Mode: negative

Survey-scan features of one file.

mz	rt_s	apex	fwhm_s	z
479.037	153	2.9e3	5	-
477.024	153	2.2e3	5	1
464.049	153	1.5e3	3	-
465.046	153	1.2e3	4	-
406.030	153	8.7e2	4	-
480.046	153	7.9e2	4	-
462.037	153	7.0e2	4	2
845.128	153	6.3e2	3	-
461.030	153	3.1e2	3	-
507.038	153	2.4e2	3	-
493.024	153	1.9e2	6	-
511.032	153	1.8e2	3	-
827.118	153	1.4e2	4	1
877.121	153	1.4e2	3	-
624.099	153	1.2e2	3	-
495.037	153	1.1e2	5	-
461.532	153	5.3e1	3	-
665.074	153	5.2e1	4	-
844.120	153	5.0e1	4	-
603.910	153	2.8e1	4	-
159.893	158	3.4e1	9	-
727.191	161	1.3e2	4	-
555.177	161	4.9e1	4	-
1049.275	162	4.8e1	6	-
156.895	163	4.4e1	39	-
313.092	165	1.1e2	4	-
159.894	167	4.7e1	50	-
164.892	167	3.6e1	13	-
161.894	168	3.6e1	21	-
480.085	169	2.7e3	4	-
603.965	169	1.3e2	6	-
536.006	169	1.2e2	6	-
122.969	169	4.3e1	39	-
727.192	174	5.1e2	5	-
164.894	175	4.2e1	24	-
162.892	181	7.3e1	68	-
771.196	182	9.6e2	4	-
306.077	182	4.6e1	4	-
422.046	185	1.9e3	3	-
421.054	185	1.9e3	3	-
475.968	185	2.1e2	4	-
546.926	185	9.0e1	3	-
436.042	186	3.4e2	5	1
323.132	187	5.4e2	4	-
654.151	188	8.2e1	4	-
160.894	190	4.4e1	9	-
122.970	190	3.4e1	16	-
203.081	191	1.7e2	3	-
756.208	191	8.0e1	3	-
784.152	191	6.5e1	10	1
161.894	197	3.4e1	13	-
862.255	198	4.8e1	4	-
1041.131	200	4.4e2	3	-
617.988	200	2.5e2	3	-
493.511	200	1.8e2	3	-
616.985	200	1.7e2	8	-
615.988	200	1.3e2	5	-
490.089	200	1.1e2	3	-
492.099	201	1.2e5	5	-
572.065	201	9.6e2	4	-
654.157	201	5.4e1	7	-
448.054	202	3.0e3	4	-
450.055	202	6.4e2	4	-
463.053	202	2.4e2	3	-
996.084	202	2.3e2	5	-
572.939	202	1.2e2	7	-
998.087	202	1.2e2	4	-
573.943	202	1.0e2	3	-
1000.076	202	5.2e1	3	-
919.091	202	5.0e1	3	-
647.995	202	3.4e1	6	-
502.979	203	1.5e2	4	-
771.202	206	1.1e2	4	-
158.892	206	3.7e1	12	-
388.073	209	1.3e2	3	-
771.192	210	3.6e1	7	-
753.185	211	1.8e2	3	-
955.029	211	4.1e1	5	-
755.205	212	2.0e4	4	1
883.086	212	3.6e2	3	-
854.130	212	2.7e2	3	-
877.089	212	1.7e2	4	-
885.083	212	1.5e2	5	-
961.052	212	4.1e1	8	-
609.144	214	1.6e3	4	1
164.896	217	3.2e1	9	-
160.892	218	5.2e1	48	-
161.892	218	3.5e1	41	-
508.098	219	6.4e2	3	-
1134.307	221	1.7e2	3	-
739.207	223	8.5e4	5	1
1479.425	223	1.6e4	3	-
841.139	223	7.1e2	4	1
885.104	223	6.8e2	4	-
823.179	223	5.6e2	3	-
593.149	223	4.9e2	4	-
882.102	223	4.6e2	4	-
777.189	223	4.2e2	6	-
884.104	223	4.1e2	4	-
879.104	223	3.4e2	4	1
887.110	223	2.9e2	4	-
839.139	223	2.8e2	5	-
865.094	223	2.2e2	4	1
837.180	223	2.2e2	4	-
755.203	223	1.7e2	4	-
797.132	223	1.6e2	5	-
861.094	223	1.5e2	6	-
796.135	223	1.3e2	4	-
868.097	223	1.2e2	4	-
899.098	223	5.2e1	3	-
756.194	223	3.1e1	16	-
941.059	224	8.6e1	6	-
835.135	224	7.5e1	5	-
940.052	224	5.5e1	5	-
807.191	224	5.4e1	5	-
794.129	224	4.6e1	6	-
325.092	225	1.4e2	4	-
583.209	225	5.9e1	3	-
423.063	226	5.3e2	4	-
205.048	228	3.3e2	3	-
386.118	228	2.4e2	4	-
658.293	229	1.4e2	7	-
771.200	230	5.0e1	11	-
231.068	231	4.8e2	4	-
593.149	232	1.0e3	3	1
159.893	235	4.1e1	16	-
385.113	236	4.9e2	6	1
223.060	236	2.7e2	5	-
389.124	236	1.2e2	9	-
812.980	237	8.3e1	6	-
727.085	237	7.0e1	5	-
577.155	237	6.9e1	3	-
609.146	238	2.2e4	3	1
711.070	238	7.9e2	5	1
709.072	238	2.5e2	4	1
752.043	238	1.8e2	3	-
734.029	238	1.2e2	7	-
749.039	238	1.2e2	4	-
701.044	238	7.6e1	4	-
814.989	238	6.5e1	5	-
837.017	238	5.6e1	3	-
705.068	238	5.1e1	3	-
781.040	238	4.2e1	5	-
626.159	238	2.7e1	7	-
669.084	238	2.7e1	6	-
178.844	238	2.7e1	15	-
667.186	239	1.2e2	7	-
658.298	240	1.3e2	6	-
307.086	241	2.3e2	3	-
879.330	241	3.2e1	4	-
681.242	243	1.2e2	7	-
519.186	243	8.6e1	8	-
747.258	243	3.7e1	7	-
579.134	244	1.3e3	3	-
679.059	244	1.0e2	7	-
625.139	245	1.1e4	4	1
681.060	245	5.3e2	5	-
683.059	245	2.5e2	5	-
755.204	245	2.2e2	6	1
724.056	245	1.8e2	6	-
747.026	245	1.3e2	3	-
678.048	245	5.2e1	3	-
780.023	245	2.9e1	5	-
156.895	249	3.8e1	75	-
161.896	249	2.8e1	11	-
769.205	250	2.6e2	3	-
709.196	250	1.7e2	4	-
551.174	250	1.4e2	4	-
740.220	251	5.6e1	5	-
160.891	251	4.9e1	24	-
1187.312	254	3.2e3	5	-
402.086	254	1.6e3	3	-
1189.317	254	7.5e2	5	-
1289.233	254	1.5e2	3	-
1835.387	254	9.8e1	3	-
593.150	255	4.0e4	5	1
739.043	255	4.6e2	5	1
737.041	255	3.8e2	5	1
741.064	255	3.8e2	5	-
736.043	255	3.2e2	5	-
733.045	255	2.3e2	6	-
1243.230	255	2.0e2	7	1
1241.228	255	1.1e2	4	-
610.142	255	3.2e1	8	-
695.076	256	6.4e2	4	1
693.077	256	2.5e2	6	-
593.398	256	3.9e1	4	-
677.115	257	4.4e2	3	1
563.141	257	2.1e2	3	-
720.030	257	8.1e1	7	-
594.719	257	7.7e1	6	-
817.000	257	6.9e1	5	-
821.001	257	5.3e1	6	-
178.843	258	3.1e1	12	-
761.051	258	3.0e1	6	-
623.162	259	2.9e4	4	1
767.055	259	3.1e2	5	-
766.051	259	2.6e2	5	-
122.969	259	5.1e1	23	-
607.137	259	3.2e1	9	-
739.214	260	2.3e2	3	-
752.037	261	1.9e2	6	-
810.985	261	1.1e2	4	-
609.145	262	1.7e4	4	1
402.089	262	4.8e2	3	-
665.066	262	4.7e2	5	-
711.072	262	2.8e2	4	-
667.063	262	2.1e2	5	-
737.025	262	1.6e2	4	-
749.039	262	1.5e2	3	1
735.027	262	1.2e2	4	-
404.088	262	6.6e1	3	-
769.216	264	1.3e2	3	-
739.202	264	4.9e1	9	-
625.146	264	3.1e1	4	-
723.214	265	7.4e1	3	-
1221.455	269	6.4e1	6	-
164.895	269	3.9e1	58	-
159.893	270	4.6e1	142	-
740.203	271	3.1e1	10	-
158.893	271	2.9e1	56	-
577.156	275	3.2e4	3	1
721.045	275	5.0e2	3	-
725.072	275	4.9e2	4	-
720.048	275	4.4e2	4	-
722.050	275	3.8e2	4	-
580.168	275	3.5e2	4	-
681.081	275	3.1e2	4	-
719.050	275	2.6e2	4	-
680.086	275	2.3e2	4	-
676.074	275	1.8e2	4	-
778.990	275	6.2e1	5	-
651.153	275	6.1e1	4	-
659.131	275	5.3e1	3	-
749.041	275	4.6e1	6	-
671.056	275	2.8e1	5	-
736.041	276	3.1e1	7	-
565.191	278	2.1e2	3	-
753.046	279	5.3e1	10	-
436.042	279	3.2e1	16	-
607.163	280	4.6e3	4	1
756.093	280	1.1e2	3	-
707.095	280	1.1e2	6	-
1306.463	280	5.8e1	6	-
752.045	281	4.8e1	9	-
436.225	282	7.5e1	4	-
164.891	282	3.4e1	17	-
496.244	284	1.8e2	5	-
389.123	287	6.0e2	6	-
505.134	287	1.9e2	3	-
632.011	287	3.5e1	6	-
163.039	290	3.2e1	4	-
195.066	291	3.3e1	3	-
735.068	292	1.2e3	4	-
737.066	292	5.5e2	3	-
732.063	292	5.1e2	3	-
339.071	292	4.6e2	3	-
733.067	292	4.5e2	6	-
224.066	292	4.5e2	3	-
807.029	292	1.9e2	3	-
804.029	292	1.3e2	3	-
1131.065	292	1.3e2	3	-
440.997	292	1.1e2	5	-
208.037	292	9.6e1	3	-
225.066	292	8.6e1	3	-
678.139	292	8.2e1	4	-
115.004	292	7.6e1	4	-
397.005	292	6.5e1	4	-
481.964	292	5.5e1	3	-
619.063	292	5.5e1	6	-
802.026	292	4.7e1	4	-
395.008	292	2.9e1	6	-
353.019	292	2.8e1	6	-
496.245	293	1.7e2	4	-
438.993	293	1.4e2	5	-
649.180	293	9.8e1	10	-
162.893	293	7.3e1	236	-
193.048	294	1.7e2	6	-
223.058	296	3.7e2	4	-
133.012	297	2.2e2	4	-
115.004	297	5.2e1	4	-
533.167	297	5.1e1	5	-
1058.397	302	6.5e2	4	1
429.210	302	2.7e1	6	-
164.892	305	3.4e1	11	-
416.103	306	7.0e2	3	-
161.892	306	3.6e1	61	-
585.203	310	3.7e1	6	-
146.897	310	2.9e1	38	-
812.217	311	3.7e1	6	-
159.894	312	3.8e1	6	-
1144.400	313	9.5e1	6	1
763.312	313	4.3e1	4	-
158.893	335	3.2e1	48	-
601.266	342	1.4e2	5	1
775.319	342	7.0e1	7	1
776.319	343	3.3e1	5	-
471.115	344	3.3e1	4	-
160.892	348	5.5e1	173	-
413.216	353	3.2e1	5	-
492.103	360	1.1e2	4	-
433.101	360	3.6e1	4	-
371.111	361	5.6e1	4	-
164.894	374	3.4e1	83	-
158.892	375	3.5e1	45	-
146.899	380	3.2e1	61	-
179.107	381	6.6e1	4	-
629.254	384	6.2e1	6	-
691.255	384	3.8e1	5	-
455.231	386	3.4e1	7	-
161.893	387	3.4e1	109	-
158.894	388	2.7e1	13	-
158.891	403	2.8e1	9	-
156.894	410	4.3e1	63	-
158.891	416	3.3e1	30	-
161.896	421	3.0e1	7	-
146.897	434	2.9e1	42	-
161.893	435	3.3e1	62	-
159.893	438	4.6e1	120	-
156.895	447	3.4e1	36	-
146.899	450	3.4e1	12	-
144.892	450	2.9e1	31	-
158.892	454	3.4e1	41	-
156.894	458	3.3e1	42	-
146.896	460	2.8e1	13	-
164.894	461	4.2e1	46	-
160.892	464	4.8e1	73	-
144.892	471	2.9e1	7	-
156.897	485	3.3e1	10	-
158.893	490	3.7e1	21	-
162.893	496	6.0e1	70	-
122.970	499	3.8e1	91	-
164.893	522	3.8e1	22	-
160.892	529	4.1e1	63	-
146.896	532	3.0e1	13	-
161.893	533	3.5e1	78	-
156.896	535	3.9e1	45	-
164.894	537	2.9e1	9	-
530.085	549	6.9e1	17	-
122.969	550	3.6e1	21	-
162.892	555	5.9e1	62	-
156.895	563	3.2e1	72	-
164.894	568	3.3e1	64	-
162.892	605	5.3e1	77	-
160.892	608	4.0e1	35	-
159.892	618	2.8e1	8	-
115.921	620	3.5e1	112	-
159.895	624	2.7e1	16	-
164.896	625	2.7e1	7	-
160.895	631	3.1e1	18	-
159.892	631	2.9e1	14	-
100.968	635	7.6e1	600	-
160.893	635	3.7e1	52	-
159.895	637	3.3e1	18	-
200.892	651	3.5e1	18	-
160.892	686	3.1e1	56	-
164.896	688	2.8e1	12	-
159.893	706	3.1e1	46	-
265.146	707	3.9e1	17	-
115.921	708	4.7e1	85	-
200.892	723	3.5e1	61	-
100.933	727	3.1e1	20	-
162.894	738	3.1e1	6	-
162.891	749	3.0e1	15	-
159.895	750	2.8e1	9	-
162.893	755	3.2e1	9	-
485.285	758	8.7e1	29	-
200.892	764	3.4e1	43	-
486.287	764	3.4e1	31	-
162.892	768	3.7e1	13	-
100.933	769	3.1e1	35	-
200.890	777	3.4e1	12	-
100.934	792	2.8e1	24	-
485.288	793	2.7e1	26	-
200.893	795	3.6e1	32	-
162.894	845	2.7e1	19	-
200.894	857	3.6e1	42	-
162.891	872	3.0e1	41	-
200.892	887	2.9e1	9	-
160.892	898	3.4e1	9	-
160.895	907	2.9e1	4	-
116.926	912	2.0e2	162	-
162.893	912	4.8e1	59	-
159.893	913	4.1e1	57	-
156.895	915	3.1e1	38	-
457.316	918	2.7e1	9	-
178.847	921	2.8e1	18	-
164.894	924	2.7e1	34	-
117.927	926	4.5e1	66	-
146.898	928	2.8e1	34	-
738.508	935	3.5e1	33	-
713.182	941	4.2e1	14	-
200.856	945	3.2e1	10	-
738.505	946	2.9e1	12	-
926.241	948	2.9e1	30	-
134.896	949	2.7e1	34	-
162.893	952	3.7e1	36	-
925.228	952	3.6e1	78	1
200.860	955	4.8e1	14	-
178.844	956	3.0e1	33	-
